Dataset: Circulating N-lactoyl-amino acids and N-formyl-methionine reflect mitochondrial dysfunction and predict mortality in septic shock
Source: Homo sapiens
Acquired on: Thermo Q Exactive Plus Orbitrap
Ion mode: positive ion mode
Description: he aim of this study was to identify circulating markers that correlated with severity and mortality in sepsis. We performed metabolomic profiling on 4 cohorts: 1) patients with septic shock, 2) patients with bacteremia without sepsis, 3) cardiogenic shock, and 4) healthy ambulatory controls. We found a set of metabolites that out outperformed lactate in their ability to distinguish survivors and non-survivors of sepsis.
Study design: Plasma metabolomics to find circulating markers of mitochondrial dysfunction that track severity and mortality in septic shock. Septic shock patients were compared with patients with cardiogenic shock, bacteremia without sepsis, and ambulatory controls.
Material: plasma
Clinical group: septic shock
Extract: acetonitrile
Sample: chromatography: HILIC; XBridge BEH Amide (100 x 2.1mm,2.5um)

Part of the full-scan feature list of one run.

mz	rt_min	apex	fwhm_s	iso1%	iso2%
372.222	4.21	9.7e4	6	-	-
173.092	4.21	8.9e4	14	-	-
226.082	4.21	8.6e4	9	-	-
254.136	4.21	8.4e4	5	-	-
135.003	4.21	7.5e4	13	-	-
175.108	4.21	7.2e4	6	-	-
408.179	4.21	6.4e4	11	-	-
177.066	4.21	6.1e4	7	-	-
270.170	4.21	5.7e4	5	-	-
141.102	4.21	4.8e4	7	-	-
187.058	4.23	5.6e5	8	-	-
402.233	4.23	4.7e5	5	-	-
495.147	4.23	1.7e5	8	25	-
212.991	4.23	1.3e5	5	-	-
760.484	4.23	1.1e5	5	-	-
642.315	4.23	4.8e4	9	-	-
122.096	4.23	4.8e4	24	-	-
176.066	4.25	6.9e5	6	5	-
358.207	4.25	4.5e5	5	-	-
188.092	4.25	2.5e5	6	-	-
183.075	4.25	2.5e5	14	-	-
87.093	4.25	1.9e5	9	-	-
161.092	4.25	1.5e5	5	-	-
170.081	4.25	1.2e5	5	-	-
340.102	4.25	1.2e5	5	-	-
657.312	4.25	1.2e5	15	-	-
328.196	4.25	1.1e5	5	-	-
760.583	4.25	1.0e5	18	-	-
659.328	4.25	9.5e4	14	-	-
673.307	4.25	8.2e4	8	-	-
533.199	4.25	6.2e4	5	-	-
197.053	4.25	6.1e4	5	-	-
344.194	4.25	5.9e4	5	-	-
75.031	4.25	5.6e4	5	-	-
691.317	4.25	5.1e4	8	-	-
403.189	4.25	5.0e4	8	-	-
606.327	4.25	4.6e4	8	-	-
273.048	4.27	5.3e5	6	-	-
176.029	4.27	3.4e5	5	-	-
314.180	4.27	3.3e5	6	-	-
364.130	4.27	2.4e5	8	17	-
366.187	4.27	2.2e5	6	-	-
184.064	4.27	2.1e5	6	-	-
190.107	4.27	1.8e5	6	-	-
402.284	4.27	1.6e5	7	-	-
237.087	4.27	1.5e5	5	-	-
103.050	4.27	1.1e5	10	-	-
217.068	4.27	1.0e5	8	-	-
243.084	4.27	9.0e4	5	-	-
216.084	4.27	8.9e4	6	-	-
153.090	4.27	4.7e4	5	-	-
283.032	4.29	2.3e5	6	-	-
132.066	4.29	2.2e5	6	-	-
90.055	4.29	2.0e5	8	-	-
137.068	4.29	1.8e5	6	-	-
277.104	4.29	1.3e5	6	-	-
255.123	4.29	1.3e5	6	-	-
674.374	4.29	1.2e5	5	-	-
563.246	4.29	9.6e4	12	-	-
286.114	4.29	8.2e4	7	-	-
97.076	4.29	8.0e4	17	-	-
306.137	4.29	6.8e4	7	-	-
235.092	4.29	6.2e4	5	-	-
242.051	4.29	5.9e4	5	-	-
284.170	4.29	5.4e4	5	-	-
237.112	4.29	5.3e4	5	-	-
127.050	4.29	4.9e4	25	-	-
230.139	4.31	3.3e5	7	-	-
604.108	4.31	2.6e5	7	-	-
289.040	4.31	2.3e5	10	-	-
239.052	4.31	1.7e5	5	-	-
396.069	4.31	1.6e5	5	-	-
560.306	4.31	1.3e5	7	-	-
514.264	4.31	1.3e5	8	-	-
295.151	4.31	1.2e5	5	-	-
640.369	4.31	1.1e5	5	-	-
533.109	4.31	1.0e5	5	-	-
402.077	4.31	9.1e4	4	-	-
286.060	4.31	6.8e4	8	-	-
581.123	4.31	6.4e4	6	-	-
331.226	4.31	5.7e4	8	-	-
288.180	4.31	5.7e4	18	-	-
582.126	4.33	7.9e5	7	16	10
144.102	4.33	6.2e5	7	8	-
519.088	4.33	5.8e5	7	26	16
245.077	4.33	5.7e5	7	11	-
598.088	4.33	4.5e5	8	26	-
253.128	4.33	4.2e5	6	-	-
270.155	4.33	2.9e5	6	-	-
374.035	4.33	2.6e5	7	-	-
255.134	4.33	2.5e5	7	-	-
209.056	4.33	1.9e5	7	-	-
618.384	4.33	1.9e5	7	-	-
200.092	4.33	1.7e5	12	-	-
162.112	4.33	1.6e5	8	-	-
263.139	4.33	1.5e5	7	-	-
174.112	4.33	1.4e5	10	-	-
558.290	4.33	1.2e5	12	-	-
202.111	4.33	1.0e5	8	-	-
155.045	4.33	1.0e5	10	-	-
156.022	4.33	8.5e4	7	-	-
368.048	4.33	8.2e4	8	-	-
418.024	4.33	7.4e4	5	-	-
454.096	4.33	7.4e4	5	-	-
414.053	4.33	7.0e4	5	-	-
223.108	4.33	6.3e4	7	-	-
70.065	4.33	5.0e4	14	-	-
339.605	4.33	4.7e4	6	-	-
396.043	4.35	9.9e5	7	15	9
126.012	4.35	2.0e5	7	-	-
125.004	4.35	1.8e5	7	-	-
210.020	4.35	1.6e5	6	-	-
184.528	4.35	1.2e5	7	-	-
167.027	4.35	1.0e5	7	-	-
224.115	4.35	9.3e4	6	-	-
223.117	4.35	9.1e4	5	-	-
539.185	4.35	6.4e4	5	-	-
227.102	4.35	6.1e4	7	-	-
198.525	4.35	5.8e4	5	-	-
337.175	4.37	3.1e5	7	22	-
258.074	4.37	3.0e5	6	-	-
159.113	4.37	2.7e5	7	-	-
561.072	4.37	2.2e5	11	-	-
606.348	4.37	2.2e5	6	33	-
400.269	4.37	1.8e5	10	28	-
324.058	4.37	1.8e5	7	-	-
278.171	4.37	1.4e5	5	-	-
215.064	4.37	1.2e5	7	-	-
168.077	4.37	1.1e5	15	-	-
390.009	4.37	1.1e5	7	-	-
289.060	4.37	1.1e5	6	-	-
609.057	4.37	1.0e5	8	-	-
268.079	4.37	1.0e5	4	-	-
473.064	4.37	9.5e4	6	-	-
563.069	4.37	9.4e4	10	-	-
224.100	4.37	9.3e4	11	-	-
352.053	4.37	8.8e4	7	-	-
162.021	4.37	8.3e4	10	-	-
596.378	4.37	7.8e4	8	-	-
158.129	4.37	7.7e4	8	-	-
347.221	4.37	7.4e4	8	-	-
89.035	4.37	7.3e4	7	-	-
184.097	4.37	7.3e4	8	-	-
71.060	4.37	7.0e4	10	-	-
96.081	4.37	6.9e4	6	-	-
546.254	4.37	6.8e4	7	-	-
277.045	4.37	6.2e4	5	-	-
195.087	4.37	5.3e4	24	-	-
197.111	4.37	4.9e4	5	-	-
193.082	4.37	4.7e4	6	-	-
268.090	4.39	6.4e5	7	9	-
209.102	4.39	4.8e5	5	-	-
124.076	4.39	4.0e5	12	-	-
632.400	4.39	3.7e5	6	33	-
182.079	4.39	3.1e5	5	-	-
231.084	4.39	2.8e5	5	-	-
637.355	4.39	2.6e5	7	59	10
403.320	4.39	2.4e5	6	27	-
615.373	4.39	2.3e5	6	45	-
385.310	4.39	2.1e5	6	27	-
203.116	4.39	1.6e5	10	-	-
597.362	4.39	1.2e5	6	-	-
264.081	4.39	9.3e4	5	-	-
543.280	4.39	7.9e4	7	-	-
247.105	4.39	7.5e4	7	-	-
174.124	4.39	7.1e4	11	-	-
561.341	4.39	5.9e4	5	-	-
293.136	4.39	5.8e4	8	-	-
278.106	4.39	5.7e4	8	-	-
160.097	4.41	9.9e5	7	8	-
240.084	4.41	2.0e5	7	29	-
746.468	4.41	1.3e5	7	-	-
284.064	4.41	1.2e5	7	-	-
218.102	4.41	9.2e4	7	-	-
279.134	4.41	8.1e4	8	-	-
135.044	4.41	5.2e4	6	-	-
140.037	4.43	2.3e5	7	-	-
274.165	4.43	2.2e5	7	-	-
292.174	4.43	1.8e5	8	32	-
321.180	4.43	1.8e5	7	-	-
291.191	4.43	1.1e5	5	-	-
172.083	4.43	9.0e4	6	-	-
228.994	4.43	6.8e4	7	-	-
583.340	4.43	6.1e4	6	-	-
184.001	4.43	4.9e4	5	-	-
144.065	4.45	6.8e5	8	8	-
80.049	4.45	5.6e5	84	-	-
158.081	4.45	5.2e5	6	-	-
176.066	4.45	4.8e5	6	-	-
221.092	4.45	4.2e5	10	-	-
275.123	4.45	3.2e5	7	-	-
176.092	4.45	2.7e5	6	-	-
197.078	4.45	2.6e5	6	-	-
188.128	4.45	2.4e5	10	-	-
348.238	4.45	2.4e5	6	-	-
319.165	4.45	2.3e5	6	-	-
140.070	4.45	1.9e5	5	-	-
165.013	4.45	1.6e5	8	-	-
159.149	4.45	1.5e5	10	-	-
675.323	4.45	1.4e5	6	-	-
87.093	4.45	1.4e5	7	-	-
237.019	4.45	1.2e5	6	-	-
604.332	4.45	1.0e5	11	-	-
291.120	4.45	9.9e4	6	-	-
194.065	4.45	9.3e4	5	-	-
115.075	4.45	8.0e4	6	-	-
243.074	4.45	7.8e4	5	-	-
392.095	4.45	7.8e4	5	-	-
344.158	4.45	7.0e4	7	-	-
282.133	4.45	7.0e4	6	-	-
231.134	4.45	7.0e4	5	-	-
203.139	4.45	6.7e4	6	-	-
198.073	4.45	5.9e4	7	-	-
89.071	4.45	5.3e4	27	-	-
172.097	4.47	1.0e6	7	10	-
215.103	4.47	6.3e5	7	-	-
122.081	4.47	5.6e5	11	-	-
148.097	4.47	5.0e5	6	-	-
156.065	4.47	3.6e5	6	-	-
72.081	4.47	3.4e5	8	-	-
164.071	4.47	3.1e5	7	-	-
80.948	4.47	2.3e5	12	-	-
104.992	4.47	1.9e5	22	-	-
146.080	4.47	1.8e5	7	-	-
826.021	4.47	1.7e5	7	36	-
171.113	4.47	1.7e5	7	-	-
297.105	4.47	1.6e5	6	-	-
174.076	4.47	1.6e5	6	-	-
257.113	4.47	1.5e5	6	-	-
174.050	4.47	1.1e5	5	-	-
433.874	4.47	9.8e4	6	-	-
82.065	4.47	9.6e4	7	-	-
141.066	4.47	9.3e4	8	-	-
82.945	4.47	8.9e4	10	-	-
180.063	4.47	8.0e4	8	-	-
179.054	4.47	7.6e4	5	-	-
302.098	4.47	7.4e4	6	-	-
475.247	4.47	6.7e4	5	-	-
608.343	4.47	6.4e4	16	-	-
234.024	4.47	5.9e4	5	-	-
117.102	4.47	5.5e4	10	-	-
277.116	4.47	5.2e4	5	-	-
260.053	4.49	9.1e5	8	11	8
222.097	4.49	8.2e5	10	10	-
186.112	4.49	7.8e5	6	-	-
129.102	4.49	7.1e5	6	7	-
138.055	4.49	5.5e5	10	7	-
206.040	4.49	5.1e5	6	-	-
353.191	4.49	3.8e5	6	13	-
182.081	4.49	3.4e5	10	-	-
302.196	4.49	2.2e5	11	-	-
126.055	4.49	2.1e5	12	-	-
157.072	4.49	1.7e5	6	-	-
122.063	4.49	1.6e5	6	-	-
120.066	4.49	1.5e5	4	-	-
346.173	4.49	1.4e5	5	-	-
324.080	4.49	1.3e5	6	-	-
351.176	4.49	1.1e5	5	-	-
203.081	4.49	1.0e5	7	-	-
194.079	4.49	1.0e5	6	-	-
302.038	4.49	8.6e4	6	-	-
279.031	4.49	8.0e4	5	-	-
99.066	4.49	8.0e4	11	-	-
127.086	4.49	6.9e4	23	-	-
257.186	4.49	6.9e4	5	-	-
430.161	4.49	6.3e4	33	-	-
127.039	4.49	6.2e4	8	-	-
96.922	4.49	5.8e4	8	-	-
470.095	4.49	5.5e4	6	-	-
234.087	4.49	5.5e4	11	-	-
610.359	4.49	5.2e4	10	-	-
186.076	4.51	8.2e5	8	8	-
184.058	4.51	8.1e5	6	-	-
162.076	4.51	7.5e5	5	-	-
128.071	4.51	6.2e5	8	-	-
175.058	4.51	5.8e5	6	-	-
187.058	4.51	4.9e5	12	-	-
230.139	4.51	3.1e5	7	-	-
277.176	4.51	2.3e5	5	-	-
104.071	4.51	2.3e5	11	-	-
465.169	4.51	2.2e5	5	-	-
152.071	4.51	2.0e5	8	-	-
245.113	4.51	1.7e5	6	-	-
199.058	4.51	1.6e5	5	-	-
74.071	4.51	1.2e5	7	-	-
592.368	4.51	1.1e5	5	-	-
439.114	4.51	9.8e4	8	-	-
179.029	4.51	9.5e4	5	-	-
165.076	4.51	9.1e4	11	-	-
321.078	4.51	8.5e4	5	-	-
348.052	4.51	6.2e4	10	-	-
398.253	4.51	6.0e4	8	-	-
97.065	4.51	4.9e4	8	-	-
139.050	4.53	9.6e5	6	-	-
87.063	4.53	6.3e5	5	-	-
306.001	4.53	4.3e5	7	-	-
284.020	4.53	2.2e5	6	-	-
190.107	4.53	1.8e5	7	-	-
170.117	4.53	1.6e5	6	-	-
267.095	4.53	1.3e5	5	-	-
184.037	4.53	1.3e5	5	-	-
72.044	4.53	9.7e4	10	-	-
216.033	4.53	9.0e4	7	-	-
190.045	4.53	8.2e4	5	-	-
327.983	4.53	7.3e4	5	-	-
359.108	4.53	5.6e4	5	-	-
132.065	4.55	8.5e5	6	-	-
154.047	4.55	3.6e5	5	-	-
204.044	4.55	2.5e5	6	-	-
148.114	4.55	2.2e5	6	-	-
239.100	4.55	1.9e5	5	-	-
87.026	4.55	1.5e5	5	-	-
90.055	4.55	1.2e5	6	-	-
321.975	4.55	1.0e5	5	-	-
235.071	4.55	9.0e4	6	-	-
240.121	4.55	6.8e4	6	-	-
283.140	4.55	6.2e4	5	-	-
246.095	4.57	9.7e5	5	-	-
102.055	4.57	4.7e5	12	-	-
157.061	4.57	4.4e5	5	-	-
561.072	4.57	3.3e5	7	-	-
217.118	4.57	3.3e5	6	-	-
440.006	4.57	3.1e5	5	-	-
85.028	4.57	2.8e5	6	-	-
148.042	4.57	1.9e5	6	-	-
151.058	4.57	1.4e5	5	-	-
200.128	4.57	1.4e5	18	-	-
102.037	4.57	1.3e5	5	-	-
457.160	4.57	1.1e5	4	-	-
147.117	4.57	6.6e4	5	-	-
95.060	4.57	5.5e4	23	-	-
151.056	4.57	5.1e4	5	-	-
189.123	4.57	4.9e4	8	-	-
418.024	4.59	8.5e5	14	19	-
211.071	4.59	5.3e5	5	-	-
519.088	4.59	4.8e5	5	-	-
390.009	4.59	3.7e5	6	-	-
742.162	4.59	2.8e5	5	-	-
433.998	4.59	2.0e5	6	-	-
134.118	4.59	1.1e5	48	-	-
125.004	4.61	6.6e5	8	-	-
126.012	4.61	5.4e5	8	-	-
324.058	4.61	4.7e5	7	-	-
983.238	4.61	4.4e5	5	53	-
167.027	4.61	4.4e5	7	-	-
898.149	4.61	4.1e5	5	59	-
743.677	4.61	3.3e5	8	96	-
364.252	4.61	3.3e5	7	-	-
368.048	4.61	2.1e5	7	-	-
485.122	4.61	1.9e5	6	-	-
120.281	4.61	1.8e5	8	-	-
352.053	4.61	1.5e5	8	-	-
112.021	4.61	1.5e5	5	-	-
920.128	4.61	1.1e5	11	-	-
258.024	4.63	7.3e5	7	-	-
876.166	4.63	5.2e5	5	41	-
624.226	4.63	4.8e5	5	-	-
227.005	4.63	4.3e5	7	-	-
184.528	4.63	3.2e5	7	-	-
156.022	4.63	3.0e5	8	-	-
972.248	4.63	2.8e5	5	103	-
183.033	4.63	2.1e5	9	-	-
85.088	4.63	1.9e5	7	-	-
136.022	4.63	1.8e5	112	-	-
182.025	4.63	1.4e5	7	-	-
262.178	4.65	5.0e5	6	-	-
732.184	4.65	4.8e5	7	59	-
236.162	4.65	2.8e5	6	-	-
260.149	4.65	2.6e5	7	-	-
334.159	4.65	2.4e5	9	-	-
198.525	4.65	2.3e5	6	-	-
156.011	4.65	2.1e5	9	-	-
299.136	4.65	1.6e5	5	-	-
273.121	4.65	1.5e5	5	-	-
751.162	4.65	1.3e5	7	-	-
203.175	4.65	1.2e5	5	-	-
182.058	4.67	6.5e5	6	-	-
404.275	4.67	5.5e5	5	-	-
378.259	4.67	4.9e5	5	-	-
328.139	4.67	2.3e5	13	-	-
391.284	4.67	2.0e5	12	-	-
491.114	4.67	1.5e5	8	-	-
248.199	4.67	1.5e5	9	-	-
733.685	4.67	9.6e4	6	-	-
743.175	4.69	5.4e5	9	-	-
156.042	4.69	5.1e5	9	-	-
693.360	4.69	1.3e5	5	-	-
700.631	4.69	8.8e4	7	-	-
107.060	4.69	6.8e4	11	-	-
70.065	4.69	6.1e4	11	-	-
503.615	4.71	3.3e5	8	-	-
227.102	4.71	1.4e5	11	-	-
511.100	4.71	1.2e5	4	-	-
129.102	4.73	3.3e5	5	-	-
144.113	4.73	2.6e5	9	-	-
203.150	4.75	8.8e5	6	-	-
98.096	4.75	6.8e5	7	-	-
708.134	4.75	4.9e5	6	40	-
144.121	4.75	2.3e5	11	-	-
104.119	4.75	1.7e5	5	-	-
